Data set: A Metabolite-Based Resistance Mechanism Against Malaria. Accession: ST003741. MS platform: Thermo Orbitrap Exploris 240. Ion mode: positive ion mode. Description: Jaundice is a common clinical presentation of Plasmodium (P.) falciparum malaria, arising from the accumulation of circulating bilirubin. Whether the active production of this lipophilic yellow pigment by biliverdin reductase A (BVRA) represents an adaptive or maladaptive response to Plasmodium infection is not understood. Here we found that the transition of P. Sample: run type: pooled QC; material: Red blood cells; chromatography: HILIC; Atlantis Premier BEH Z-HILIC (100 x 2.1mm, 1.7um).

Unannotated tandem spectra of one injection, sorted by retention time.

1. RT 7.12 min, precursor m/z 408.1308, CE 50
mz         height
---------------------
94.362     88
160.711    100

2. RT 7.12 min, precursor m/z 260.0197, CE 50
mz         height
---------------------
69.433     100
74.263     80
94.474     100
110.924    88
142.468    93

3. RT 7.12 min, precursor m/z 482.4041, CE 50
mz         height
---------------------
68.700     83
83.363     71
124.376    76
200.217    74
293.853    100

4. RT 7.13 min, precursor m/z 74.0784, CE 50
mz         height
---------------------
46.065     38
74.079     100

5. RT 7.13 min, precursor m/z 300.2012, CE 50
mz         height
---------------------
69.995     97
76.101     81
78.102     100
128.862    93

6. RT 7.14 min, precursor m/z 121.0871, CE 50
mz         height
---------------------
74.078     100
121.087    37

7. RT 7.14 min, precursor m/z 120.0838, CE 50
mz         height
---------------------
57.929     4
73.075     100
74.078     95
120.084    51

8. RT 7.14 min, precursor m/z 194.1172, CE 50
mz         height
---------------------
58.065     29
107.049    19
117.126    9
135.044    100
194.117    63

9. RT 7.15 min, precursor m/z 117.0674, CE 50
mz         height
---------------------
70.065     27
71.068     100

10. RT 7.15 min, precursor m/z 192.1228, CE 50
mz         height
---------------------
60.081     39
192.123    100

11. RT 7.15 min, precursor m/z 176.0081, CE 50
mz         height
---------------------
50.885     34
58.648     41
60.081     100

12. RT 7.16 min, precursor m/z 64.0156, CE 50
mz         height
---------------------
42.966     99
53.761     96
58.906     100
61.364     90

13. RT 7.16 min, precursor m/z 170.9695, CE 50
mz         height
---------------------
46.065     100
55.054     29
72.045     90
75.109     28
83.086     32
89.071     54

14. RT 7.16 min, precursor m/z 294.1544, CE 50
mz         height
---------------------
64.869     86
76.263     83
80.796     99
82.690     87
91.103     85
95.975     79
100.464    89
105.569    93
226.485    100

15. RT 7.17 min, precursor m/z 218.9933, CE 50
mz         height
---------------------
50.588     54
70.065     100
94.597     52
97.805     52

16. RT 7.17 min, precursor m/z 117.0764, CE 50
mz         height
---------------------
70.065     28
71.068     100
117.074    35

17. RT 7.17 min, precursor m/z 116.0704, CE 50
mz         height
---------------------
70.065     100
116.071    36

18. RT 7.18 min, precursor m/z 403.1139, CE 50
mz         height
---------------------
62.060     92
73.069     96
137.948    98
145.066    92
216.903    95
380.103    100
382.163    96

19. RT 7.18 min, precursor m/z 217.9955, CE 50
mz         height
---------------------
67.964     100
70.972     95
93.482     96

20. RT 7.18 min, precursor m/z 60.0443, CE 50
mz         height
---------------------
42.034     2
43.018     36
60.044     100

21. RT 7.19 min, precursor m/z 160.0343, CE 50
mz         height
---------------------
72.081     66
88.076     100
93.872     52
97.979     47
126.924    54

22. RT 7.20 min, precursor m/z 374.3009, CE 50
mz         height
---------------------
57.090     77
67.623     100
72.622     92
74.753     96
83.603     83
137.765    88
141.923    83
163.390    91
242.798    99

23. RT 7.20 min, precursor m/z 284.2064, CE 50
mz         height
---------------------
67.042     98
76.053     98
236.562    100
266.951    98

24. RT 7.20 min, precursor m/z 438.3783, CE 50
mz         height
---------------------
50.598     82
53.060     81
71.265     81
89.060     100
94.521     81
274.551    90

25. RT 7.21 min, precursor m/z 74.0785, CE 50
mz         height
---------------------
46.065     100

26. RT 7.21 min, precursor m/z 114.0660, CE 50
mz         height
---------------------
44.049     100
72.081     38
102.061    12
114.066    98

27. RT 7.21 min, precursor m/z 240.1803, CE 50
mz         height
---------------------
53.874     72
82.626     100
82.786     81
88.815     74
92.221     85
139.792    75
189.481    84
219.515    83

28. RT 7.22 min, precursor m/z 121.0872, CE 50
mz         height
---------------------
74.079     100
121.087    36

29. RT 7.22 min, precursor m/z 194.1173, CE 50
mz         height
---------------------
53.069     5
58.065     32
107.050    20
135.044    100
194.118    54

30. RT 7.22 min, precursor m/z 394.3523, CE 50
mz         height
---------------------
90.797     47
307.310    41
323.256    100
